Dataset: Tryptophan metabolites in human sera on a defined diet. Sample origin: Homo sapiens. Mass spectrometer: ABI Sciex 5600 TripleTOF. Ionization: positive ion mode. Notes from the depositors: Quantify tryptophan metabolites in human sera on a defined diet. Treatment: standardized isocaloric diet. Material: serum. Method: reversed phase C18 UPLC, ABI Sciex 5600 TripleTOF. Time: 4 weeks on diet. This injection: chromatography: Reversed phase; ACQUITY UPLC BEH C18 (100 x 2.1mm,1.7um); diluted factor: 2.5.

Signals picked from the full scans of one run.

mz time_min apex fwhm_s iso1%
384.344 6.17 1.5e2 28 -
185.136 6.17 1.4e2 7 -
207.121 6.17 1.3e2 21 -
235.121 6.17 1.3e2 32 -
249.137 6.17 1.2e2 14 -
97.072 6.17 1.2e2 14 -
270.308 6.17 1.0e2 21 -
167.122 6.17 1.0e2 44 -
191.125 6.17 8.2e1 85 -
162.014 6.17 6.9e1 9 -
132.974 6.17 6.9e1 14 -
131.944 6.17 6.4e1 16 -
195.119 6.17 6.3e1 16 -
257.276 6.17 5.6e1 16 -
176.989 6.17 5.6e1 28 -
286.954 6.17 5.0e1 30 -
107.058 6.17 4.3e1 18 -
96.051 6.21 4.6e1 41 -
125.106 6.25 4.7e2 14 -
139.088 6.25 3.0e2 11 -
241.279 6.25 2.5e2 11 -
209.137 6.25 1.9e2 14 -
225.280 6.25 1.8e2 9 -
115.085 6.25 1.6e2 14 -
257.165 6.25 1.4e2 18 -
98.991 6.25 1.2e2 64 -
97.109 6.25 1.1e2 11 -
163.127 6.25 1.0e2 16 -
73.949 6.25 1.0e2 18 -
102.021 6.25 8.6e1 37 -
111.973 6.25 6.8e1 11 -
115.950 6.25 6.1e1 46 -
154.982 6.25 6.0e1 14 -
123.109 6.25 4.5e1 23 -
241.169 6.29 4.8e2 18 -
377.258 6.29 4.6e2 14 -
299.176 6.29 3.8e2 12 -
303.211 6.29 3.1e2 21 -
171.118 6.29 2.6e2 41 -
355.273 6.29 2.2e2 14 -
141.082 6.29 5.7e1 23 -
75.950 6.29 3.6e1 55 -
128.078 6.33 1.0e2 18 -
82.020 6.33 4.8e1 60 -
252.185 6.37 1.2e2 16 -
237.194 6.37 9.3e1 60 -
355.151 6.37 7.2e1 28 -
137.999 6.37 6.4e1 74 -
138.068 6.37 6.3e1 28 -
133.040 6.37 4.2e1 37 -
255.150 6.40 2.0e2 16 -
258.124 6.40 1.4e2 16 -
253.169 6.40 9.0e1 16 -
163.089 6.40 7.7e1 11 -
215.149 6.44 6.0e2 18 -
130.076 6.44 4.2e2 9 -
220.204 6.44 1.6e2 39 -
169.138 6.44 1.1e2 9 -
144.079 6.44 8.8e1 101 -
191.959 6.44 8.3e1 30 -
383.338 6.44 7.3e1 28 -
123.127 6.44 6.1e1 85 -
56.015 6.44 4.1e1 71 -
153.140 6.48 1.4e2 11 -
211.153 6.52 2.9e2 18 -
100.941 6.52 4.6e1 18 -
236.193 6.56 5.5e2 37 -
87.051 6.56 5.4e2 9 -
220.135 6.56 4.0e2 34 -
353.357 6.56 2.5e2 62 -
84.966 6.56 2.5e2 48 -
131.979 6.56 2.3e2 16 -
134.082 6.56 2.0e2 14 -
139.088 6.56 1.9e2 11 -
221.175 6.56 1.8e2 14 -
138.988 6.56 1.4e2 18 -
91.511 6.56 1.3e2 14 -
105.079 6.56 1.1e2 16 -
111.053 6.56 9.5e1 41 -
125.975 6.56 8.4e1 18 -
127.088 6.56 7.6e1 34 -
135.055 6.56 5.2e1 23 -
84.003 6.59 1.3e2 41 -
371.142 6.59 1.2e2 14 -
141.002 6.59 9.6e1 16 -
85.001 6.59 5.3e1 32 -
154.982 6.59 4.4e1 53 -
114.102 6.63 6.5e2 9 -
153.105 6.63 6.1e2 9 -
217.127 6.63 6.1e2 11 -
118.096 6.63 5.2e2 16 -
335.163 6.63 4.7e2 37 -
140.081 6.63 4.1e2 16 -
279.123 6.63 4.0e2 9 -
159.980 6.63 3.6e2 12 -
313.179 6.63 3.6e2 12 -
125.107 6.63 3.3e2 9 -
136.126 6.63 3.3e2 9 -
369.390 6.63 2.6e2 11 -
251.153 6.63 2.6e2 11 -
341.134 6.63 2.5e2 12 -
138.992 6.63 2.2e2 9 -
317.191 6.63 1.9e2 21 -
195.141 6.63 1.9e2 16 -
235.196 6.63 1.9e2 14 -
108.089 6.63 1.8e2 9 -
207.118 6.63 1.7e2 7 -
158.097 6.63 1.7e2 12 -
95.093 6.63 1.6e2 25 -
102.100 6.63 1.4e2 34 -
99.051 6.63 1.2e2 18 -
118.947 6.63 1.2e2 37 -
101.949 6.63 1.1e2 16 -
392.334 6.63 1.1e2 30 -
167.087 6.63 1.0e2 18 -
149.073 6.63 9.8e1 14 -
103.964 6.63 9.6e1 39 -
132.112 6.63 9.2e1 18 -
279.186 6.63 9.0e1 14 -
72.942 6.67 2.2e2 62 -
113.069 6.67 1.2e2 28 -
53.847 6.67 9.9e1 44 -
185.132 6.67 5.9e1 18 -
68.998 6.67 5.6e1 34 -
93.076 6.67 4.3e1 23 -
203.163 6.67 3.6e1 23 -
126.975 6.71 3.8e2 133 -
109.110 6.71 3.2e2 9 -
193.104 6.71 3.1e2 16 -
179.088 6.71 2.9e2 9 -
167.121 6.71 2.1e2 14 -
165.071 6.71 1.8e2 14 -
110.017 6.71 1.3e2 53 -
115.097 6.71 8.6e1 28 -
116.080 6.71 5.7e1 18 -
173.097 6.75 5.6e2 9 -
128.962 6.75 3.3e2 64 -
97.975 6.75 2.7e2 16 -
260.062 6.75 2.6e2 9 -
137.072 6.75 2.6e2 11 -
327.116 6.75 1.7e2 11 -
209.100 6.75 1.3e2 25 -
109.074 6.75 1.2e2 32 -
151.042 6.75 9.4e1 9 -
165.106 6.75 7.7e1 48 -
347.243 6.79 5.9e2 16 39
226.039 6.79 5.3e2 11 -
223.117 6.79 5.2e2 11 -
325.259 6.79 2.9e2 14 -
56.968 6.79 2.1e2 18 -
142.979 6.79 2.0e2 28 -
199.052 6.79 1.4e2 14 -
210.065 6.79 1.2e2 9 -
186.167 6.79 7.3e1 11 -
155.121 6.82 4.4e2 18 -
188.088 6.82 2.3e2 9 -
243.146 6.82 1.6e2 28 -
271.181 6.82 1.1e2 23 -
336.166 6.82 1.1e2 30 -
199.151 6.82 1.0e2 21 -
150.142 6.82 7.8e1 97 -
169.139 6.82 7.4e1 21 -
171.165 6.82 5.6e1 28 -
150.039 6.82 4.9e1 32 -
122.092 6.82 3.8e1 18 -
121.112 6.86 1.2e2 30 -
271.292 6.86 7.4e1 18 -
267.149 6.90 5.3e2 11 -
137.108 6.90 3.2e2 14 -
195.119 6.90 2.8e2 18 -
227.151 6.90 2.6e2 23 -
119.096 6.90 2.2e2 16 -
187.078 6.90 1.7e2 83 -
253.132 6.90 1.4e2 14 -
239.152 6.90 1.0e2 9 -
171.015 6.90 5.9e1 28 -
175.132 6.90 5.1e1 16 -
115.950 6.90 5.1e1 39 -
177.107 6.94 1.5e2 18 -
234.115 6.94 1.2e2 25 -
118.133 6.94 1.1e2 18 -
351.345 6.94 8.2e1 23 -
102.963 6.94 6.1e1 28 -
256.291 6.94 5.5e1 21 -
197.100 6.98 2.9e2 18 -
193.103 6.98 2.1e2 14 -
191.955 6.98 9.8e1 18 -
167.088 6.98 9.2e1 18 -
125.069 6.98 7.5e1 14 -
168.083 6.98 5.8e1 28 -
98.068 6.98 4.8e1 28 -
75.950 6.98 4.4e1 25 -
361.224 7.02 5.3e2 14 -
190.952 7.02 3.1e2 23 -
251.212 7.02 2.9e2 16 -
219.197 7.02 2.7e2 21 -
207.122 7.02 2.4e2 11 -
413.313 7.02 2.3e2 18 -
236.963 7.02 2.0e2 18 -
209.138 7.02 1.8e2 23 -
301.181 7.02 1.6e2 14 -
241.095 7.02 1.6e2 11 -
279.190 7.02 1.5e2 25 -
172.114 7.02 1.4e2 23 -
265.135 7.02 1.4e2 28 -
141.001 7.02 1.3e2 21 -
99.957 7.02 1.3e2 16 -
295.186 7.02 1.3e2 14 -
235.118 7.02 1.2e2 11 -
196.120 7.02 1.1e2 18 -
178.140 7.02 8.3e1 37 -
182.979 7.02 7.6e1 37 -
275.920 7.02 7.4e1 21 -
193.937 7.02 7.0e1 23 -
235.156 7.02 6.8e1 9 -
155.017 7.02 6.7e1 67 -
165.079 7.02 6.5e1 14 -
225.983 7.02 6.2e1 12 -
171.097 7.02 5.9e1 18 -
200.113 7.02 5.8e1 34 -
132.974 7.02 5.1e1 41 -
131.941 7.02 4.4e1 28 -
149.059 7.05 2.8e2 14 -
55.937 7.05 2.1e2 60 -
69.998 7.05 1.7e2 14 -
234.007 7.05 1.3e2 32 -
297.167 7.05 7.8e1 18 -
141.081 7.05 7.3e1 34 -
68.998 7.05 7.1e1 14 -
96.052 7.05 7.1e1 37 -
163.092 7.05 6.9e1 28 -
155.096 7.05 6.6e1 30 -
135.957 7.05 6.6e1 37 -
287.178 7.05 6.4e1 21 -
335.164 7.09 4.9e2 21 -
169.103 7.09 2.8e2 14 -
229.165 7.09 2.8e2 23 -
153.141 7.09 2.6e2 18 -
249.135 7.09 2.5e2 9 -
274.199 7.09 2.2e2 18 -
199.114 7.09 2.2e2 37 -
113.115 7.09 2.0e2 11 -
136.123 7.09 1.9e2 23 -
167.933 7.09 1.7e2 18 -
116.984 7.09 1.5e2 12 -
152.082 7.09 1.2e2 14 -
97.961 7.09 1.2e2 39 -
86.066 7.09 1.0e2 16 -
102.020 7.09 9.8e1 16 -
135.127 7.09 8.7e1 30 -
216.182 7.09 7.9e1 23 -
210.957 7.09 6.2e1 18 -
116.082 7.09 5.8e1 23 -
235.016 7.13 2.5e2 14 -
221.142 7.13 1.5e2 25 -
189.107 7.13 1.4e2 23 -
230.165 7.13 8.5e1 14 -
253.207 7.13 7.8e1 41 -
270.310 7.13 6.8e1 25 -
139.051 7.21 3.5e1 14 -
132.055 7.25 3.7e2 11 -
97.974 7.28 3.1e2 16 -
138.991 7.28 7.5e1 16 -
147.127 7.28 6.1e1 90 -
157.981 7.32 1.8e2 34 -
264.183 7.32 5.9e1 18 -
269.165 7.36 3.6e2 18 -
126.066 7.36 9.4e1 48 -
158.133 7.36 7.6e1 16 -
277.171 7.36 6.9e1 18 -
107.057 7.36 6.5e1 14 -
155.121 7.40 6.4e2 14 -
254.173 7.40 1.6e2 9 -
160.112 7.40 5.1e1 16 -
111.089 7.44 6.0e2 7 -
109.110 7.44 5.7e2 11 -
139.124 7.44 3.8e2 14 -
253.167 7.44 3.7e2 11 -
81.075 7.44 3.0e2 14 -
91.061 7.44 2.8e2 9 -
93.077 7.44 2.6e2 14 -
139.088 7.44 2.5e2 18 -
95.093 7.44 2.5e2 9 -
141.104 7.44 1.7e2 16 -
74.065 7.44 5.6e1 23 -
138.067 7.44 4.7e1 37 -
391.327 7.48 5.7e2 21 -
301.180 7.48 4.5e2 18 -
317.229 7.48 3.8e2 16 -
126.970 7.48 3.4e2 16 -
123.065 7.48 2.9e2 16 -
108.089 7.48 2.2e2 51 -
110.068 7.48 1.8e2 41 -
116.984 7.48 1.6e2 18 -
143.048 7.48 1.4e2 30 -
113.044 7.48 1.4e2 25 -
125.997 7.48 1.3e2 18 -
100.083 7.48 1.2e2 71 -
83.055 7.51 5.8e2 11 -
179.123 7.51 3.0e2 23 -
430.350 7.51 2.5e2 14 -
351.194 7.51 2.0e2 41 -
253.205 7.51 7.0e1 18 -
413.318 7.59 4.1e2 18 -
265.132 7.59 3.0e2 14 -
133.112 7.59 1.3e2 18 -
146.072 7.59 1.2e2 18 -
339.274 7.63 3.7e2 18 -
151.124 7.63 3.3e2 14 -
199.121 7.63 1.4e2 25 -
155.096 7.63 1.2e2 46 -
123.127 7.63 1.1e2 32 -
90.953 7.63 1.0e2 16 -
305.192 7.63 8.8e1 14 -
109.110 7.67 6.4e2 9 -
141.104 7.67 5.3e2 11 -
155.121 7.67 4.3e2 9 -
105.078 7.67 3.1e2 9 -
137.109 7.67 2.2e2 32 -
251.152 7.67 1.4e2 32 -
371.142 7.67 1.3e2 51 -
81.059 7.67 3.7e1 18 -
153.033 7.71 5.0e2 7 -
369.393 7.71 2.9e2 30 -
236.963 7.71 2.2e2 51 -
97.962 7.71 2.2e2 18 -
245.141 7.71 2.1e2 21 -
200.093 7.71 9.5e1 37 -
125.070 7.71 8.7e1 18 -
126.972 7.74 3.0e2 18 -
98.992 7.74 1.8e2 14 -
115.949 7.74 6.2e1 57 -
352.351 7.78 4.8e2 67 -
239.116 7.78 3.9e2 14 -
238.167 7.78 3.5e2 9 -
223.155 7.78 3.3e2 28 -
199.114 7.78 2.5e2 11 -
263.154 7.78 2.1e2 11 -
241.278 7.78 1.8e2 39 -
279.153 7.78 1.6e2 21 -
223.117 7.78 1.6e2 11 -
271.289 7.78 1.3e2 11 -
218.130 7.78 1.3e2 18 -
186.131 7.78 1.3e2 21 -
366.267 7.78 1.2e2 32 -
141.003 7.78 1.1e2 28 -
201.095 7.78 1.1e2 18 -
132.113 7.78 1.0e2 16 -
235.156 7.78 8.1e1 25 -
309.162 7.78 7.7e1 23 -
91.512 7.78 7.5e1 16 -
179.090 7.78 7.0e1 16 -
239.151 7.82 3.3e2 9 -
199.153 7.82 2.2e2 9 -
94.972 7.82 1.6e2 41 -
234.115 7.82 1.5e2 51 -
384.343 7.82 1.4e2 28 -
209.100 7.82 1.4e2 41 -
207.122 7.82 1.3e2 23 -
355.150 7.82 1.2e2 23 -
225.136 7.82 1.2e2 18 -
249.137 7.82 9.5e1 18 -
351.345 7.82 8.9e1 18 -
167.088 7.82 8.6e1 28 -
356.304 7.82 7.3e1 18 -
87.050 7.82 5.4e1 21 -
171.013 7.82 4.7e1 18 -
271.182 7.86 3.9e2 14 -
253.171 7.86 3.4e2 9 -
341.133 7.86 2.5e2 11 -
188.076 7.86 2.1e2 23 -
235.120 7.86 2.0e2 9 -
125.976 7.86 1.7e2 28 -
187.076 7.86 1.5e2 11 -
262.884 7.86 1.5e2 14 -
132.973 7.86 1.4e2 21 -
90.514 7.86 1.3e2 55 -
101.972 7.86 1.2e2 16 -
180.120 7.86 1.2e2 9 -
279.147 7.86 1.1e2 55 -
144.008 7.86 1.1e2 18 -
132.077 7.86 1.0e2 55 -
172.010 7.86 8.8e1 16 -
68.998 7.86 7.0e1 28 -
135.957 7.86 5.3e1 28 -
201.909 7.86 4.8e1 18 -
166.102 7.90 6.2e2 21 -
327.177 7.90 3.5e2 14 -
269.166 7.90 3.2e2 14 -
121.111 7.90 3.1e2 9 -
371.358 7.90 1.9e2 18 -
281.166 7.90 1.6e2 25 -
120.092 7.90 1.6e2 25 -
392.332 7.90 1.3e2 41 -
375.242 7.90 1.3e2 23 -
161.111 7.90 9.7e1 32 -
172.149 7.90 9.0e1 53 -
255.257 7.90 6.3e1 16 -
200.185 7.90 4.7e1 14 -
128.982 7.94 1.5e2 32 -
